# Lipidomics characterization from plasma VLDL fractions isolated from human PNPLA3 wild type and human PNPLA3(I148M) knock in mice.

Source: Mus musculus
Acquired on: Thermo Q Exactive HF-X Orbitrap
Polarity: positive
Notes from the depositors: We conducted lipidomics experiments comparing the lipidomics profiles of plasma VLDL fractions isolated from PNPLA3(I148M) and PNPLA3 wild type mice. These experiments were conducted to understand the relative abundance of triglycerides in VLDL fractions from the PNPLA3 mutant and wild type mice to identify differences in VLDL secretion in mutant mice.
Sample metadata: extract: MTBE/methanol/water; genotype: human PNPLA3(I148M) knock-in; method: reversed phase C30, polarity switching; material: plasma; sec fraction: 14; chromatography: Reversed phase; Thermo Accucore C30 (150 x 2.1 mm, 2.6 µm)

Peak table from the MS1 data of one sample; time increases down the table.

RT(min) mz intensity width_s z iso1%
22.82 371.102 1.9e5 10 - -
22.82 563.534 1.9e5 45 - -
22.82 368.316 1.9e5 10 - -
22.82 1042.028 1.8e5 32 1 96
22.82 364.305 1.7e5 15 - -
22.82 440.386 1.7e5 10 - -
22.82 565.537 1.7e5 8 - -
22.82 258.156 1.6e5 21 - -
22.82 593.568 1.6e5 5 - -
22.82 226.155 1.5e5 18 - -
22.82 577.571 1.5e5 4 - -
22.83 668.635 3.9e5 4 - -
22.83 521.505 3.4e5 81 - -
22.83 638.628 3.1e5 10 - -
22.83 272.970 2.9e5 56 - -
22.83 384.347 2.9e5 19 - -
22.83 286.238 2.9e5 172 - -
22.83 421.352 2.7e5 108 - -
22.83 313.996 2.6e5 134 - -
22.83 371.315 2.6e5 6 - -
22.83 537.506 2.4e5 9 - -
22.83 438.336 2.4e5 9 - -
22.83 533.541 2.3e5 105 - -
22.83 475.394 2.3e5 59 - -
22.83 1126.123 2.3e5 35 - -
22.83 209.165 2.2e5 26 - -
22.83 360.181 2.1e5 7 - -
22.83 477.478 1.9e5 13 - -
22.83 277.202 1.9e5 50 - -
22.83 329.245 1.9e5 10 - -
22.83 266.223 1.8e5 12 - -
22.83 256.227 1.7e5 7 - -
22.83 240.153 1.6e5 31 - -
22.83 420.347 1.5e5 15 - -
22.83 327.202 1.4e5 10 - -
22.83 293.197 1.4e5 16 - -
22.85 213.160 4.3e5 412 - -
22.85 277.128 4.2e5 152 - -
22.85 512.301 3.4e5 106 - -
22.85 669.631 3.0e5 11 - -
22.85 686.656 2.3e5 127 - -
22.85 212.139 1.9e5 51 - -
22.85 446.342 1.8e5 13 - -
22.86 339.052 3.9e5 218 - -
22.86 637.625 2.6e5 58 - -
22.86 453.325 1.9e5 17 - -
22.86 432.281 1.8e5 7 - -
22.86 318.300 1.6e5 7 - -
22.86 255.218 1.6e5 66 - -
22.86 215.139 1.5e5 4 - -
22.88 213.087 2.3e5 9 - -
22.88 373.183 2.1e5 186 - -
22.88 242.125 1.7e5 21 - -
22.88 329.157 1.7e5 8 - -
22.88 946.881 1.5e5 4 - -
22.89 875.756 2.1e5 99 - -
22.89 1071.939 1.9e5 4 - -
22.89 894.850 1.8e5 4 - -
22.89 288.130 1.3e5 14 - -
22.92 319.172 3.8e5 270 - -
22.92 337.104 3.7e5 149 - -
22.92 785.688 2.6e5 64 - -
22.92 407.335 1.9e5 55 - -
22.92 264.181 1.5e5 17 - -
22.93 222.135 1.7e5 12 - -
22.93 257.136 1.4e5 20 - -
22.93 252.109 1.4e5 21 - -
22.95 309.154 1.2e5 7 - -
22.96 1021.100 2.1e5 22 - -
22.96 801.495 1.7e5 36 - -
22.96 965.037 1.6e5 18 - -
22.96 430.365 1.4e5 9 - -
22.98 211.144 1.3e5 7 - -
22.99 668.618 1.9e5 91 - -
22.99 337.234 1.8e5 11 - -
22.99 286.134 1.6e5 13 - -
22.99 251.125 1.5e5 35 - -
22.99 663.641 1.4e5 8 - -
22.99 414.270 1.4e5 30 - -
22.99 458.339 1.3e5 7 - -
22.99 441.297 1.2e5 5 - -
23.01 546.285 4.4e5 149 - -
23.01 686.440 2.0e5 18 - -
23.01 466.376 1.7e5 15 - -
23.01 296.208 1.6e5 11 - -
23.01 232.166 1.4e5 8 - -
23.01 250.130 1.4e5 7 - -
23.02 301.162 2.2e5 15 - -
23.02 332.149 1.6e5 15 - -
23.02 214.217 1.4e5 5 - -
23.04 524.368 1.9e5 24 - -
23.04 440.314 1.7e5 9 - -
23.04 378.321 1.7e5 30 - -
23.04 739.704 1.6e5 4 - -
23.04 769.693 1.6e5 20 - -
23.04 444.187 1.5e5 5 - -
23.04 305.157 1.5e5 11 - -
23.04 276.157 1.3e5 11 - -
23.04 270.156 1.3e5 14 - -
23.04 320.146 1.1e5 9 - -
